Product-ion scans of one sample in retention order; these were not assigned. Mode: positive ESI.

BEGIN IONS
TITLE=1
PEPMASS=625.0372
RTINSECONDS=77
331.9539 2
351.9595 1
393.9708 3
413.9767 2
415.9724 2
455.9856 2
475.9935 3
477.9890 5
540.0054 12
541.0093 1
558.0164 4
622.0288 100
623.0314 17
END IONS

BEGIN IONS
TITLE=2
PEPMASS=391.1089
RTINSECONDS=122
117.0324 3
124.9922 3
135.0441 4
138.0663 15
143.0018 4
161.0085 2
163.0386 14
164.0426 2
195.0875 100
196.0889 15
197.0938 2
237.0048 2
249.0271 4
255.0173 3
269.0557 3
273.0254 4
287.0656 5
365.0753 2
END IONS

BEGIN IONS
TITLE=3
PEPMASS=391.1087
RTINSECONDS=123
124.9909 3
135.0447 4
138.0651 14
139.0667 2
143.0016 3
145.0271 2
161.0120 2
163.0378 12
189.0071 2
195.0471 2
195.0872 100
196.0903 8
197.0900 1
203.0217 2
255.0169 3
267.0384 2
273.0261 5
287.0659 3
END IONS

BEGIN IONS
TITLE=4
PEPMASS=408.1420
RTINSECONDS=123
138.0645 6
144.0347 8
149.0822 6
166.0441 17
175.0487 14
195.0560 7
195.0858 23
204.0608 26
210.0760 10
217.0693 51
223.0669 19
232.0712 100
235.0790 11
241.0768 86
269.0545 10
273.0493 9
287.0652 14
320.1064 43
END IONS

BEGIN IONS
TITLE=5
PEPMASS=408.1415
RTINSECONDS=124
144.0350 12
153.0392 12
166.0454 21
175.0492 17
194.0782 13
195.0600 9
195.0865 20
204.0620 22
210.0766 9
217.0695 53
223.0685 11
232.0718 90
235.0801 13
241.0759 100
269.0574 11
273.0510 12
287.0667 15
320.1071 27
END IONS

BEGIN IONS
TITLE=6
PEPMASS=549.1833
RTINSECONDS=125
138.0655 5
163.0383 26
164.0416 3
195.0872 100
196.0901 10
END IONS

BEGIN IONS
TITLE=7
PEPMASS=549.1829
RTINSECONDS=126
138.0654 5
145.0284 1
163.0386 24
164.0417 3
195.0873 100
196.0898 11
END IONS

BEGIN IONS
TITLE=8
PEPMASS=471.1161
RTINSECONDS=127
84.9590 16
135.0414 15
163.0388 100
164.0405 17
189.0047 7
195.0867 9
203.0218 8
231.0161 9
237.0064 11
255.0145 7
267.0379 8
273.0275 17
279.0399 7
297.0480 18
315.0632 34
387.0599 7
411.0596 12
429.0714 16
END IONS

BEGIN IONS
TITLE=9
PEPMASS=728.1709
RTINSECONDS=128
163.0390 20
164.0420 2
185.0208 2
195.0861 1
215.0540 3
359.0746 2
374.0752 3
377.0842 100
378.0893 13
379.0930 2
411.0596 2
429.0663 2
551.1163 1
551.6166 1
567.1075 2
585.1140 2
END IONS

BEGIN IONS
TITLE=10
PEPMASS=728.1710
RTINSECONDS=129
163.0398 16
164.0405 3
185.0181 1
195.0848 1
215.0555 2
359.0794 1
374.0723 3
375.0843 1
377.0852 100
378.0894 11
379.0923 1
411.0600 2
429.0774 1
567.1056 1
585.1119 2
END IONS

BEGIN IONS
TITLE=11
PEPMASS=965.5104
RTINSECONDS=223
145.0477 5
163.0609 3
211.1467 3
229.1200 3
239.1793 7
240.1830 3
257.1515 2
257.1946 3
267.1752 4
285.1851 100
286.1878 23
287.1889 2
303.1961 51
304.1970 11
305.1966 2
325.1121 2
447.2388 2
644.0117 4
END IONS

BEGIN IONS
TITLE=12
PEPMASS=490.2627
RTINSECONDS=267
147.0432 14
194.0894 5
293.1531 4
307.1772 13
311.1654 5
312.1683 4
329.1750 23
330.1780 6
490.2646 100
END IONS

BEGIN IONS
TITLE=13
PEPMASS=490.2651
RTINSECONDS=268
137.0565 3
147.0435 65
148.0482 6
149.0596 9
150.0665 4
194.0912 7
237.1216 3
255.1359 4
265.1258 5
267.1389 3
293.1513 15
307.1718 16
311.1649 27
312.1688 4
329.1741 100
330.1754 21
406.2402 3
490.2649 85
END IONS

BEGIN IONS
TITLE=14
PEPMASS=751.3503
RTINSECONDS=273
449.1635 5
751.3507 100
END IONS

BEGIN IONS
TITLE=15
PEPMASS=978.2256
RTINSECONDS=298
357.2030 26
358.2081 3
644.0104 100
645.0166 14
939.4772 3
END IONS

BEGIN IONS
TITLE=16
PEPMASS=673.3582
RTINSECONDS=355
371.1660 13
372.1733 3
673.3559 100
END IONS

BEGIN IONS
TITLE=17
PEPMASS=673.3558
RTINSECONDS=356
371.1691 15
372.1712 2
673.3563 100
END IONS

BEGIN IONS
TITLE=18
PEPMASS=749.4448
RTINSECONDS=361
523.2726 3
590.3517 3
636.3572 12
637.3633 7
749.4415 100
END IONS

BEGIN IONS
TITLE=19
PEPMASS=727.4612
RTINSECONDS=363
72.0797 7
74.0580 5
157.1349 11
185.1294 13
245.1841 7
295.1675 26
313.1754 61
314.1763 11
384.2442 15
394.2336 57
395.2383 15
412.2462 100
413.2447 22
483.2796 69
484.2854 15
596.3609 7
END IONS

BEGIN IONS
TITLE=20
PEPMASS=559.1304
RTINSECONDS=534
559.1309 100
559.4188 7
END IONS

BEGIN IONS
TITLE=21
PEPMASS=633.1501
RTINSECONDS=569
633.1496 100
END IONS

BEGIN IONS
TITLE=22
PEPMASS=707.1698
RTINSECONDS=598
184.8833 4
707.1701 100
END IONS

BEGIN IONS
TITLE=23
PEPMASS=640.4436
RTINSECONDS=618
284.8193 6
451.9094 5
640.4440 100
END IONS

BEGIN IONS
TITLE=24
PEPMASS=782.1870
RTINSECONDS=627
284.8208 5
317.8778 4
782.1885 100
END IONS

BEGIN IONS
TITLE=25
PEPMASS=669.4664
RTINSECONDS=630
284.8140 12
295.8956 5
357.8770 5
669.4687 100
END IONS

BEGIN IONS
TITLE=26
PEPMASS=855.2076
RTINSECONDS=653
295.8980 4
855.2042 100
END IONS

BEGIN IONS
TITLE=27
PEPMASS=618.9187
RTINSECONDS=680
87.9766 17
158.9659 19
237.9797 15
291.9353 12
295.8997 18
331.9502 16
393.9694 20
415.9640 11
455.9860 18
475.9960 28
477.9847 42
540.0042 100
558.0153 51
616.5789 12
END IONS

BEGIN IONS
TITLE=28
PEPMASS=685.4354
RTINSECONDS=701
226.9515 5
237.9807 8
295.8941 9
317.8789 11
368.9445 8
408.9459 6
436.9444 6
671.4478 5
685.4382 100
END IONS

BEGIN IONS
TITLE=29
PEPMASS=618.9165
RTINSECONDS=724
87.9755 11
263.9576 12
331.9548 11
393.9576 14
413.9746 13
455.9893 19
477.9915 27
540.0045 72
558.0191 26
615.5845 100
616.5816 69
END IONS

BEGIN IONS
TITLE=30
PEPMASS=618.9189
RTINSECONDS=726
152.9624 21
158.9649 18
195.9704 24
368.9595 18
455.9870 27
476.0037 20
477.9912 38
540.0073 82
558.0201 42
615.5790 100
616.5838 85
END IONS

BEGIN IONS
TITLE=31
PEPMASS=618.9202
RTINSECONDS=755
195.9647 28
237.9800 42
289.9515 26
368.9548 30
393.9720 57
455.9892 63
475.9918 46
477.9922 68
540.0095 100
558.0176 56
615.5817 72
616.5939 32
END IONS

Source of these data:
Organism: Coffea arabica
Acquired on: maXis
Preparation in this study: Solid coffee extracted in ethanol-water 19:1, brewed coffee in ethanol-water 9:1 (FoodOmics protocol); sulfadimethoxine internal standard; C18 reverse-phase UHPLC, Bruker maXis Impact HD, ESI positive, MS/MS.
Material: solid coffee (ground or whole beans)
Extract: ethanol-water (19:1)
Method: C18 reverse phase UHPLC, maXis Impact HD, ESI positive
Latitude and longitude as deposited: 32.87 N, 117.23 W
Coffee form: whole beans
Data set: Sytem wide MS class 2018 Food group 3 coffee
Tags: coffee, food, GFOP
Repository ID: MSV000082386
